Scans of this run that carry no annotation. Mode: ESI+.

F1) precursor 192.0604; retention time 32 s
| Peak m/z | Relative |
| ---: | ---: |
| 82.013 | 25 |
| 86.992 | 31 |
| 100.024 | 137 |
| 105.002 | 67 |
| 110.008 | 83 |
| 118.034 | 50 |
| 128.018 | 1000 |
| 146.029 | 209 |
| 151.034 | 89 |

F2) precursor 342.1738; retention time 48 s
| Peak m/z | Relative |
| ---: | ---: |
| 83.049 | 430 |
| 85.028 | 799 |
| 97.028 | 745 |
| 104.107 | 438 |
| 127.038 | 668 |
| 129.054 | 943 |
| 140.106 | 917 |
| 142.085 | 1000 |
| 145.049 | 396 |
| 258.179 | 372 |
| 320.185 | 321 |

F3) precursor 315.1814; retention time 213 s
| Peak m/z | Relative |
| ---: | ---: |
| 83.049 | 46 |
| 91.054 | 42 |
| 93.070 | 48 |
| 95.049 | 40 |
| 97.064 | 45 |
| 100.075 | 100 |
| 105.069 | 47 |
| 107.085 | 54 |
| 109.064 | 58 |
| 119.085 | 59 |
| 121.064 | 58 |
| 125.059 | 47 |
| 133.100 | 43 |
| 135.080 | 59 |
| 143.085 | 41 |
| 145.101 | 56 |
| 149.095 | 40 |
| 151.074 | 49 |
| 159.080 | 59 |
| 161.095 | 47 |
| 163.075 | 46 |
| 177.090 | 42 |
| 191.070 | 49 |
| 193.085 | 44 |
| 202.158 | 42 |
| 205.085 | 66 |
| 220.167 | 69 |
| 233.079 | 49 |
| 233.116 | 44 |
| 251.090 | 64 |
| 261.195 | 64 |
| 279.084 | 59 |
| 279.205 | 126 |
| 297.092 | 53 |
| 297.171 | 84 |
| 315.181 | 1000 |

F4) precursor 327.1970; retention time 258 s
| Peak m/z | Relative |
| ---: | ---: |
| 81.069 | 215 |
| 91.054 | 183 |
| 93.069 | 198 |
| 95.048 | 201 |
| 95.085 | 187 |
| 97.010 | 266 |
| 107.085 | 250 |
| 111.025 | 236 |
| 119.085 | 250 |
| 131.085 | 280 |
| 133.100 | 237 |
| 141.036 | 411 |
| 145.100 | 306 |
| 151.074 | 207 |
| 159.116 | 208 |
| 161.095 | 198 |
| 163.075 | 181 |
| 173.061 | 254 |
| 175.074 | 200 |
| 175.111 | 193 |
| 177.090 | 200 |
| 189.090 | 242 |
| 191.105 | 199 |
| 203.105 | 328 |
| 217.085 | 229 |
| 245.116 | 240 |
| 249.111 | 196 |
| 263.089 | 232 |
| 263.127 | 361 |
| 277.161 | 222 |
| 291.121 | 357 |
| 295.171 | 189 |
| 309.098 | 221 |
| 309.127 | 272 |
| 309.188 | 372 |
| 327.199 | 1000 |

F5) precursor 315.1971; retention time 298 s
| Peak m/z | Relative |
| ---: | ---: |
| 81.069 | 207 |
| 93.069 | 193 |
| 95.049 | 139 |
| 95.085 | 209 |
| 99.043 | 125 |
| 105.069 | 148 |
| 107.085 | 158 |
| 109.064 | 167 |
| 109.100 | 177 |
| 119.085 | 273 |
| 121.064 | 354 |
| 121.100 | 123 |
| 133.101 | 162 |
| 135.080 | 112 |
| 143.015 | 120 |
| 145.100 | 136 |
| 147.079 | 215 |
| 147.116 | 129 |
| 149.095 | 117 |
| 151.074 | 130 |
| 153.090 | 115 |
| 159.080 | 124 |
| 161.095 | 184 |
| 165.054 | 231 |
| 165.090 | 207 |
| 177.091 | 113 |
| 179.069 | 135 |
| 189.163 | 119 |
| 191.106 | 135 |
| 207.100 | 145 |
| 227.141 | 113 |
| 233.115 | 119 |
| 235.131 | 129 |
| 269.152 | 121 |
| 297.145 | 173 |
| 315.198 | 1000 |

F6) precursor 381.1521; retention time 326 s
| Peak m/z | Relative |
| ---: | ---: |
| 81.070 | 194 |
| 95.049 | 240 |
| 103.038 | 249 |
| 107.085 | 193 |
| 109.064 | 231 |
| 117.054 | 633 |
| 119.085 | 277 |
| 135.080 | 193 |
| 145.100 | 212 |
| 147.080 | 200 |
| 157.100 | 188 |
| 171.116 | 230 |
| 173.095 | 188 |
| 187.111 | 210 |
| 189.090 | 229 |
| 213.127 | 191 |
| 215.105 | 215 |
| 229.121 | 268 |
| 243.136 | 261 |
| 257.115 | 231 |
| 261.111 | 194 |
| 271.131 | 283 |
| 275.127 | 205 |
| 285.111 | 245 |
| 289.143 | 279 |
| 299.126 | 253 |
| 303.125 | 251 |
| 303.158 | 245 |
| 317.137 | 510 |
| 317.174 | 235 |
| 335.147 | 290 |
| 345.131 | 338 |
| 345.168 | 457 |
| 363.139 | 497 |
| 363.180 | 429 |
| 381.154 | 1000 |

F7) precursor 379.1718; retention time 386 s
| Peak m/z | Relative |
| ---: | ---: |
| 81.070 | 51 |
| 83.049 | 44 |
| 93.069 | 46 |
| 95.085 | 48 |
| 107.085 | 49 |
| 109.064 | 65 |
| 119.085 | 47 |
| 123.080 | 51 |
| 133.100 | 44 |
| 135.080 | 58 |
| 143.117 | 53 |
| 145.100 | 77 |
| 149.095 | 50 |
| 157.100 | 55 |
| 159.079 | 50 |
| 161.095 | 52 |
| 171.115 | 57 |
| 173.095 | 48 |
| 187.109 | 75 |
| 213.126 | 55 |
| 215.105 | 46 |
| 241.121 | 45 |
| 255.136 | 77 |
| 259.131 | 45 |
| 269.151 | 62 |
| 283.131 | 55 |
| 287.162 | 50 |
| 297.146 | 48 |
| 301.141 | 60 |
| 315.157 | 126 |
| 319.151 | 46 |
| 333.168 | 61 |
| 343.150 | 86 |
| 361.162 | 135 |
| 361.197 | 81 |
| 379.170 | 1000 |

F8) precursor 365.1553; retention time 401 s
| Peak m/z | Relative |
| ---: | ---: |
| 81.070 | 50 |
| 83.049 | 35 |
| 91.054 | 37 |
| 95.049 | 46 |
| 105.069 | 40 |
| 107.085 | 52 |
| 119.085 | 49 |
| 123.080 | 54 |
| 131.085 | 42 |
| 133.100 | 42 |
| 135.079 | 40 |
| 145.100 | 40 |
| 151.074 | 47 |
| 157.100 | 61 |
| 161.095 | 46 |
| 163.074 | 39 |
| 171.117 | 53 |
| 173.095 | 38 |
| 175.110 | 37 |
| 199.110 | 37 |
| 203.105 | 47 |
| 205.121 | 36 |
| 227.105 | 36 |
| 259.131 | 37 |
| 264.971 | 39 |
| 283.167 | 47 |
| 287.162 | 45 |
| 291.119 | 37 |
| 301.142 | 36 |
| 301.178 | 70 |
| 319.151 | 43 |
| 329.136 | 36 |
| 329.172 | 77 |
| 347.146 | 57 |
| 347.182 | 123 |
| 365.154 | 1000 |

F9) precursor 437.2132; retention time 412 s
| Peak m/z | Relative |
| ---: | ---: |
| 81.070 | 94 |
| 83.049 | 74 |
| 93.069 | 108 |
| 95.049 | 92 |
| 95.085 | 88 |
| 105.069 | 78 |
| 107.085 | 98 |
| 109.064 | 103 |
| 109.100 | 95 |
| 113.059 | 85 |
| 119.085 | 102 |
| 121.064 | 69 |
| 121.101 | 94 |
| 133.100 | 83 |
| 135.079 | 95 |
| 137.059 | 83 |
| 143.084 | 79 |
| 145.101 | 74 |
| 147.080 | 82 |
| 149.095 | 91 |
| 151.074 | 85 |
| 161.095 | 110 |
| 171.116 | 73 |
| 173.095 | 82 |
| 175.111 | 123 |
| 191.106 | 83 |
| 201.089 | 98 |
| 213.125 | 68 |
| 233.115 | 76 |
| 243.101 | 83 |
| 243.137 | 75 |
| 327.158 | 73 |
| 355.189 | 79 |
| 401.196 | 105 |
| 419.205 | 78 |
| 437.214 | 1000 |

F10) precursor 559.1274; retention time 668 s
| Peak m/z | Relative |
| ---: | ---: |
| 83.049 | 36 |
| 91.868 | 37 |
| 129.900 | 37 |
| 132.101 | 41 |
| 182.114 | 45 |
| 559.128 | 1000 |

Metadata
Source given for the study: environmental samples
MS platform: Q Exactive
Sample: extract: PPL solid-phase extraction; material: seawater dissolved organic matter; bloom: 3; setting: BEAST 2018 mesocosm experiment
Data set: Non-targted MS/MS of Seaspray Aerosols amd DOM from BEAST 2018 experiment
